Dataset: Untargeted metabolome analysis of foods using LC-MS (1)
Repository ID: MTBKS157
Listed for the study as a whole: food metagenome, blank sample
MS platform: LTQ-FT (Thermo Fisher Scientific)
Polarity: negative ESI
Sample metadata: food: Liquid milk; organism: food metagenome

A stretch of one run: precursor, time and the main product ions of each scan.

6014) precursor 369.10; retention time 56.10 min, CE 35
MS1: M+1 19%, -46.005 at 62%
323.0825 [100.0%] / 351.2594 [16.4%]

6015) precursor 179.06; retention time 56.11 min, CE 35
82.9259 [6.7%] / 100.9888 [15.9%] / 108.9601 [12.3%] / 118.9280 [100.0%] / 130.8815 [34.9%] /
134.9962 [74.2%] / 136.9402 [24.3%] / 143.0331 [52.2%] / 149.0827 [19.9%] / 151.1364 [25.6%] /
160.9995 [85.2%]

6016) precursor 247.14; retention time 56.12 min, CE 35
229.2002 [100.0%]

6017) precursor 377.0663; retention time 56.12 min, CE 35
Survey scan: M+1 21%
297.1808 [100.0%] / 298.1410 [87.8%] / 299.1759 [3.3%] / 341.9326 [3.3%]

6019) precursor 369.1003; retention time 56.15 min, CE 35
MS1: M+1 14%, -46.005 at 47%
323.1866 [100.0%] / 333.3533 [2.8%] / 350.8093 [11.5%]

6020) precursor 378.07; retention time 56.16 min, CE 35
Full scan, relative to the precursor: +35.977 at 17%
297.1631 [79.4%] / 298.2114 [100.0%] / 299.2223 [7.0%] / 342.0349 [5.0%]

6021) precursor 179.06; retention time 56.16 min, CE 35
88.8747 [79.5%] / 100.9609 [33.1%] / 123.1128 [18.8%] / 124.9777 [7.5%] / 130.8701 [16.1%] /
132.9690 [4.9%] / 134.1628 [7.0%] / 134.9424 [89.5%] / 141.1484 [4.9%] / 143.0803 [43.0%] /
149.0558 [23.5%] / 151.1094 [52.5%] / 161.0329 [100.0%]

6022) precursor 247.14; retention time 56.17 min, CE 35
203.1240 [2.5%] / 229.1073 [100.0%] / 231.0271 [2.4%]

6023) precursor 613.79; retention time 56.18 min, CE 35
319.2908 [12.0%] / 347.7141 [5.5%] / 357.1156 [9.0%] / 365.4496 [41.3%] / 408.9501 [10.1%] /
431.3686 [34.4%] / 438.1624 [6.7%] / 467.2025 [9.5%] / 493.1066 [6.1%] / 505.3398 [7.8%] /
518.4509 [10.3%] / 527.2883 [100.0%] / 551.7590 [15.9%] / 556.4585 [23.5%] / 568.3174 [26.6%] /
569.6442 [6.8%] / 573.0007 [18.8%] / 576.9831 [23.1%] / 585.2593 [12.6%] / 595.0322 [38.4%] /
595.6548 [39.1%]

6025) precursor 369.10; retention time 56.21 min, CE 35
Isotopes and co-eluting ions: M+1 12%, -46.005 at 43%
323.1248 [100.0%] / 325.1760 [2.3%] / 333.3155 [4.9%] / 351.0213 [15.7%]

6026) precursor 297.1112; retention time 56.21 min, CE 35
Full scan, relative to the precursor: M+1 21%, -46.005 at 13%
106.9525 [2.3%] / 121.0241 [3.9%] / 164.9140 [5.9%] / 189.0997 [18.1%] / 251.2473 [9.2%] /
253.1351 [100.0%] / 254.2957 [6.0%] / 261.2527 [2.7%] / 261.9621 [2.4%] / 279.1593 [9.8%]

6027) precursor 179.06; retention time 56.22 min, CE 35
89.0307 [23.9%] / 96.9292 [4.6%] / 112.8730 [3.1%] / 118.9422 [34.5%] / 123.1355 [7.0%] /
130.9353 [9.5%] / 134.9906 [60.9%] / 136.1694 [3.6%] / 142.9649 [51.0%] / 149.0809 [21.9%] /
150.9400 [14.8%] / 160.9828 [100.0%] / 163.8668 [4.7%]

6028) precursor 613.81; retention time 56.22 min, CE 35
267.0539 [12.6%] / 354.1564 [20.5%] / 389.2449 [8.1%] / 412.7500 [6.8%] / 495.9128 [6.8%] /
509.1138 [17.6%] / 514.7415 [9.2%] / 519.2895 [11.7%] / 521.3719 [5.9%] / 527.1898 [100.0%] /
554.3704 [10.8%] / 555.0291 [9.1%] / 557.0473 [8.5%] / 565.7686 [11.7%] / 567.9119 [7.0%] /
569.2242 [8.5%] / 574.8406 [12.5%] / 577.2367 [5.9%] / 587.0563 [16.5%] / 595.1588 [27.2%] /
595.9200 [45.9%]

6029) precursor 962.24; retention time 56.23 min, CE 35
522.9775 [100.0%] / 853.4948 [91.1%] / 880.0478 [53.4%] / 918.5958 [89.0%] / 932.6704 [75.1%]

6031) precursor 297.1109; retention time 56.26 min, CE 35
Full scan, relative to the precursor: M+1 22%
121.0110 [6.3%] / 131.1553 [2.6%] / 165.0097 [6.9%] / 188.9620 [16.4%] / 211.1682 [2.6%] /
251.1913 [8.3%] / 253.1464 [100.0%] / 254.0274 [4.7%] / 279.0605 [7.4%]

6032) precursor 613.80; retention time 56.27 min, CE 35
199.0107 [10.3%] / 211.1705 [29.8%] / 217.8252 [12.8%] / 257.1209 [27.8%] / 271.1797 [12.3%] /
438.9017 [29.3%] / 501.1179 [54.1%] / 523.7848 [27.8%] / 527.4142 [36.0%] / 542.0228 [10.3%] /
551.3776 [24.4%] / 564.9772 [24.4%] / 566.6813 [63.1%] / 568.0136 [72.8%] / 576.3066 [6.3%] /
577.0346 [26.0%] / 578.2183 [100.0%] / 586.6468 [30.4%] / 595.2425 [60.2%] / 596.1119 [34.3%] /
597.2927 [38.3%]

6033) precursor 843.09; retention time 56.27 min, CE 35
436.4795 [6.2%] / 618.1095 [6.8%] / 777.5140 [4.6%] / 785.0802 [16.0%] / 796.3140 [7.3%] /
812.6949 [14.3%] / 820.8726 [52.1%] / 825.0469 [100.0%] / 825.7617 [12.9%] / 835.1823 [48.5%]

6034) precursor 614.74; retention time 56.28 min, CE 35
238.2025 [10.6%] / 319.0983 [17.6%] / 338.3439 [25.9%] / 355.8147 [8.3%] / 425.9857 [12.2%] /
490.4672 [16.2%] / 500.9028 [13.3%] / 505.5779 [11.4%] / 512.1343 [22.5%] / 518.7581 [6.7%] /
519.4879 [19.5%] / 524.3904 [22.6%] / 525.1420 [14.0%] / 527.0832 [75.5%] / 527.6950 [7.1%] /
541.0464 [32.5%] / 547.5582 [8.3%] / 550.7932 [38.0%] / 554.6874 [16.2%] / 569.3851 [20.4%] /
570.2728 [10.8%] / 571.0454 [44.2%] / 572.7922 [14.5%] / 574.0838 [23.1%] / 575.9146 [5.9%] /
578.8621 [39.8%] / 580.7668 [7.5%] / 594.3502 [8.3%] / 595.7320 [38.3%] / 597.2957 [100.0%] /
597.9754 [19.7%]

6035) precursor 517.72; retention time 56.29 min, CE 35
343.1551 [9.4%] / 348.0665 [2.0%] / 400.0817 [4.8%] / 401.1102 [7.2%] / 421.2753 [11.7%] /
425.9377 [4.1%] / 431.3030 [8.7%] / 446.2826 [39.6%] / 449.1053 [3.2%] / 454.4030 [6.1%] /
455.0426 [2.9%] / 457.5344 [2.8%] / 460.7894 [2.0%] / 471.3077 [7.9%] / 472.3309 [19.3%] /
473.2975 [7.1%] / 480.4817 [2.5%] / 482.1066 [100.0%] / 483.2444 [11.9%] / 499.3336 [6.0%] /
500.0241 [16.0%]

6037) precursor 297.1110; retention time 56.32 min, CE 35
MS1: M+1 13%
107.0114 [3.1%] / 121.0362 [6.6%] / 164.9551 [5.5%] / 189.0711 [17.8%] / 251.1008 [6.4%] /
253.1067 [100.0%] / 254.3079 [3.1%] / 279.1545 [3.3%]

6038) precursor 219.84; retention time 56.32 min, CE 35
74.9485 [3.7%] / 173.1364 [4.5%] / 175.0214 [6.5%] / 177.0231 [3.3%] / 181.1212 [3.0%] /
182.9094 [3.3%] / 191.1370 [4.6%] / 192.0171 [6.3%] / 201.9204 [100.0%] / 204.9859 [3.8%]

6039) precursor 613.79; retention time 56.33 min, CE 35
356.2021 [33.5%] / 376.3156 [16.8%] / 428.1541 [19.3%] / 467.2253 [58.0%] / 511.8763 [17.8%] /
518.0388 [7.5%] / 520.0592 [24.3%] / 523.9684 [23.8%] / 527.5611 [56.7%] / 528.9582 [11.9%] /
540.1500 [26.5%] / 546.2607 [14.2%] / 554.3579 [21.5%] / 566.2452 [15.4%] / 567.2941 [23.4%] /
568.9360 [62.2%] / 570.2007 [20.1%] / 570.9130 [27.0%] / 575.3903 [17.5%] / 576.6050 [31.0%] /
578.3503 [24.7%] / 585.0161 [27.1%] / 595.2341 [100.0%] / 595.9415 [55.2%]

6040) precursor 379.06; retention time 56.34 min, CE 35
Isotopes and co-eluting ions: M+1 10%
161.0240 [2.1%] / 297.1825 [93.1%] / 298.1736 [100.0%] / 299.1387 [67.2%] / 333.2115 [2.3%] /
361.1359 [2.9%]

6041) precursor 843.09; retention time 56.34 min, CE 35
582.5320 [38.5%] / 597.7440 [17.6%] / 599.3748 [10.0%] / 647.3518 [18.7%] / 752.8729 [65.8%] /
779.7457 [27.1%] / 784.6672 [12.9%] / 795.0637 [63.2%] / 797.0305 [9.9%] / 807.1006 [6.5%] /
813.2044 [100.0%] / 815.5836 [15.6%] / 823.6851 [48.0%] / 825.0662 [6.5%]

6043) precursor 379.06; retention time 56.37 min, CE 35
297.1695 [85.3%] / 298.1646 [100.0%] / 299.2374 [55.2%] / 333.1783 [2.8%] / 361.1079 [3.2%]

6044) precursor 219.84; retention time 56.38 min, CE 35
109.0216 [2.6%] / 130.0635 [4.8%] / 140.1385 [2.8%] / 148.1579 [2.8%] / 175.0379 [5.8%] /
176.0112 [3.4%] / 176.8425 [6.6%] / 183.7879 [3.6%] / 191.1110 [2.1%] / 201.0463 [30.4%] /
201.9168 [100.0%]

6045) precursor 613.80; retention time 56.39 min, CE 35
221.8879 [9.3%] / 242.8303 [9.3%] / 270.1963 [19.8%] / 336.0570 [22.1%] / 357.1707 [37.6%] /
425.3076 [28.0%] / 456.4176 [35.5%] / 471.2261 [46.4%] / 495.1027 [19.0%] / 518.1616 [12.2%] /
527.5381 [26.4%] / 555.0258 [11.5%] / 565.5852 [20.3%] / 567.1434 [86.8%] / 569.3234 [6.5%] /
575.3433 [60.9%] / 577.0289 [29.3%] / 578.1317 [12.2%] / 578.7821 [32.3%] / 595.0582 [76.1%] /
596.0688 [100.0%] / 597.6632 [29.1%] / 604.0293 [15.2%]

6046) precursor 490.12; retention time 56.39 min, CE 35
344.1939 [2.0%] / 359.0959 [2.1%] / 394.1444 [2.0%] / 421.9227 [2.5%] / 425.2112 [2.5%] /
441.4969 [3.5%] / 443.2040 [4.6%] / 443.9208 [3.6%] / 446.2066 [2.9%] / 454.1825 [100.0%] /
472.0098 [3.7%] / 472.9914 [4.2%]

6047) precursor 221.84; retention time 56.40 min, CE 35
113.1412 [2.9%] / 128.9498 [2.1%] / 131.0793 [2.9%] / 150.8822 [3.0%] / 161.1237 [2.5%] /
172.8833 [2.3%] / 177.0784 [12.2%] / 184.1650 [6.0%] / 184.9980 [7.1%] / 191.0992 [8.4%] /
203.2151 [94.0%] / 203.9875 [100.0%] / 205.2413 [15.0%] / 217.0014 [2.7%]

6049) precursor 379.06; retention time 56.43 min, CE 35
297.1619 [71.5%] / 298.1411 [100.0%] / 299.2325 [42.9%] / 361.4242 [2.5%]
